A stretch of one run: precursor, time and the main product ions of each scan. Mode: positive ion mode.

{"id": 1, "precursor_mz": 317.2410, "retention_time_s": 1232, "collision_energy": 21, "data": {"160.9884": 100, "102.1276": 999, "86.9887": 102, "52.0421": 94}}

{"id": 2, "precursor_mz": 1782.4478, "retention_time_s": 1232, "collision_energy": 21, "data": {"1509.0380": 999, "1469.0918": 998, "1395.7141": 914, "1224.1132": 903, "1006.8845": 983, "963.4011": 844, "851.7054": 999, "692.4780": 963, "201.5655": 897, "191.7279": 957, "173.3696": 870}}

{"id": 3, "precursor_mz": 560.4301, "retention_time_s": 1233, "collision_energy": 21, "data": {"479.4759": 286, "321.2626": 305, "319.3850": 311, "170.1543": 999, "137.0410": 256, "135.1433": 255, "134.1201": 240, "103.9108": 269}}

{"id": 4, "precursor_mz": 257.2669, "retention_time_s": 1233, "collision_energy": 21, "data": {"257.2668": 999, "210.2232": 11, "203.1601": 9, "196.0046": 14, "195.0125": 19, "194.0098": 11}}

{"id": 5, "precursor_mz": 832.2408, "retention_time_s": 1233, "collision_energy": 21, "data": {"832.2408": 999, "415.0365": 142, "355.0698": 612, "299.0619": 284, "281.0514": 172, "221.0841": 149, "105.1112": 72}}

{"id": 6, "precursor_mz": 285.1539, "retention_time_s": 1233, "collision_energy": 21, "data": {"285.1540": 999, "271.1253": 70, "243.1071": 742, "241.0915": 233, "217.0891": 72, "201.0601": 402, "159.0133": 470, "116.9660": 340, "94.9830": 65, "53.9093": 71}}

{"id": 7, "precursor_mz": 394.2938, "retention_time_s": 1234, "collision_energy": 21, "data": {"389.7868": 372, "209.1169": 999, "150.0266": 473, "92.0022": 418, "51.9211": 382}}

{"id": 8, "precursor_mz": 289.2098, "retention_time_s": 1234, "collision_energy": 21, "data": {"281.9019": 95, "265.2151": 102, "140.8241": 104, "139.1783": 101, "129.0262": 96, "105.0235": 114, "88.1120": 999, "56.9537": 132, "56.9519": 105, "50.0454": 121}}

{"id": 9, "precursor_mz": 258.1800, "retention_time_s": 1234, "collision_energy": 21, "data": {"258.1784": 999, "209.2228": 34, "196.0049": 82, "125.9111": 32}}

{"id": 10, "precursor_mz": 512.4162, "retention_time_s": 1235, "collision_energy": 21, "data": {"512.4158": 999, "469.8012": 370, "465.8216": 273, "327.2015": 465, "103.9658": 304}}

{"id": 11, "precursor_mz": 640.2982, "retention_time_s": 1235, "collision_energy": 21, "data": {"474.9072": 202, "342.2126": 200, "265.1659": 217, "103.1310": 281, "102.1277": 999, "97.0617": 179}}

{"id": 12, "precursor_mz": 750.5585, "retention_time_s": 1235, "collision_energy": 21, "data": {"750.5582": 619, "663.4521": 16, "607.3921": 12, "551.3281": 13, "88.1120": 999}}

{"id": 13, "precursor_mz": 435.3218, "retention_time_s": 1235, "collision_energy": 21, "data": {"435.3253": 999, "181.4423": 293, "152.3047": 377, "124.0273": 260, "89.3846": 261, "77.5457": 319, "70.4738": 282}}

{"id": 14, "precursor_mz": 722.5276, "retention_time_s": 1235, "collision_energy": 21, "data": {"722.5262": 999, "663.4537": 346, "607.3906": 288, "551.3281": 219, "495.2661": 96, "495.1343": 25, "344.3968": 26, "256.8329": 23}}

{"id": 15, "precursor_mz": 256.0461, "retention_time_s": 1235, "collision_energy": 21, "data": {"256.0460": 999, "194.0092": 582, "174.1059": 74, "157.0792": 73, "125.1071": 107}}

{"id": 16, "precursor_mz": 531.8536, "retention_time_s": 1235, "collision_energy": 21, "data": {"476.0831": 300, "461.3476": 304, "234.2578": 433, "183.9801": 302, "181.9306": 283, "142.1228": 999}}

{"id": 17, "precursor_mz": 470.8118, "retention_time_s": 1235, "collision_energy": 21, "data": {"450.6586": 512, "332.9545": 530, "306.1797": 508, "268.1558": 542, "102.1275": 999, "82.9276": 536, "56.9837": 540, "55.0495": 481}}

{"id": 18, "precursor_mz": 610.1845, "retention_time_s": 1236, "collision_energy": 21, "data": {"610.1836": 999, "537.5372": 180, "469.3795": 123, "458.7535": 118, "444.9666": 125, "355.0702": 741, "299.0596": 182, "281.0518": 137, "157.9256": 122, "149.0463": 121, "121.0560": 114, "120.9900": 130}}

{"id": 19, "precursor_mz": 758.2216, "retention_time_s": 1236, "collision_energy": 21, "data": {"758.2219": 999, "503.1066": 65, "429.0891": 108, "415.0365": 122, "359.0284": 126, "355.0718": 145, "341.0804": 30, "341.0182": 59, "299.0619": 260, "281.0506": 147, "239.0951": 47, "225.0428": 38, "221.0846": 71, "149.0451": 79}}

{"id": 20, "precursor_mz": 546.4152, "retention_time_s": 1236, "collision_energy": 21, "data": {"530.6960": 380, "530.3179": 404, "452.3102": 416, "386.2304": 416, "271.9316": 367, "156.1380": 999, "101.1060": 336, "90.1034": 414, "88.9209": 391, "87.9608": 375}}

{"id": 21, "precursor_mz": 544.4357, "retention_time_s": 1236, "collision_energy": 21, "data": {"330.2130": 229, "227.0833": 379, "203.0854": 999, "173.0963": 258, "158.9637": 276, "115.9047": 209, "93.0066": 258}}

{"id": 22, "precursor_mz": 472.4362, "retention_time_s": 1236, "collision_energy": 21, "data": {"276.1939": 421, "265.9872": 522, "178.8510": 395, "162.9215": 375, "146.1404": 395, "102.1277": 999}}

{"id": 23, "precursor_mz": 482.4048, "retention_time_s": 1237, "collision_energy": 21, "data": {"482.4044": 98, "440.8514": 56, "423.8443": 90, "422.8393": 386, "381.8005": 340, "364.7913": 126, "363.7897": 999, "336.8029": 51, "319.7994": 28, "318.7915": 238, "283.1756": 86, "249.2430": 27, "133.0860": 55}}

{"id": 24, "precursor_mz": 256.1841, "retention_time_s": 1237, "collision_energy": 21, "data": {"256.1841": 999, "194.0093": 46, "125.1073": 8}}

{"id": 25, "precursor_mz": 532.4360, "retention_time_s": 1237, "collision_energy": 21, "data": {"454.5288": 308, "332.8440": 253, "267.0709": 316, "142.1228": 999, "78.9774": 280, "74.0482": 282}}

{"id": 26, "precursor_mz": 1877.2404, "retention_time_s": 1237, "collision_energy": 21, "data": {"1771.7689": 837, "1466.2913": 798, "1459.4088": 999, "668.4467": 727, "657.0845": 718, "510.4369": 802, "334.5354": 646, "243.1886": 789, "230.3399": 677, "211.7820": 740, "171.6573": 732}}

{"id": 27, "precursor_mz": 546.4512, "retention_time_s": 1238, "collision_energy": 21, "data": {"347.0565": 311, "338.7245": 278, "156.1382": 999, "108.9484": 288}}

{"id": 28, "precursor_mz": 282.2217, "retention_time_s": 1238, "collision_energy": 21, "data": {"282.2217": 999, "94.9770": 43, "90.9767": 48}}

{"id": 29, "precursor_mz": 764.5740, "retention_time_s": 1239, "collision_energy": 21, "data": {"764.5740": 355, "607.3895": 11, "102.1276": 999}}

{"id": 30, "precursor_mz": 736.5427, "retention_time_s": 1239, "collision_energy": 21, "data": {"736.5417": 999, "663.4524": 124, "607.3904": 128, "563.3845": 28, "551.3275": 105, "545.3455": 29, "540.0276": 35, "417.3732": 35, "277.7288": 28, "255.7978": 25, "216.7776": 28, "133.9484": 27}}

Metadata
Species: Homo sapiens; human cytomegalovirus
MS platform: Thermo Orbitrap Exploris 240
Preparation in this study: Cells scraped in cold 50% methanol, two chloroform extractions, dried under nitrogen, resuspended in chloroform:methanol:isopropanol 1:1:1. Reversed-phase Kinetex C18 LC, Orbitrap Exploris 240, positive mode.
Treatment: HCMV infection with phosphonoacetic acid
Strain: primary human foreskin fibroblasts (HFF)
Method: positive mode, reversed phase C18
Material: cultured primary fibroblast cells
Time: 72 hours post infection
Dose: 100 ug/mL
Project: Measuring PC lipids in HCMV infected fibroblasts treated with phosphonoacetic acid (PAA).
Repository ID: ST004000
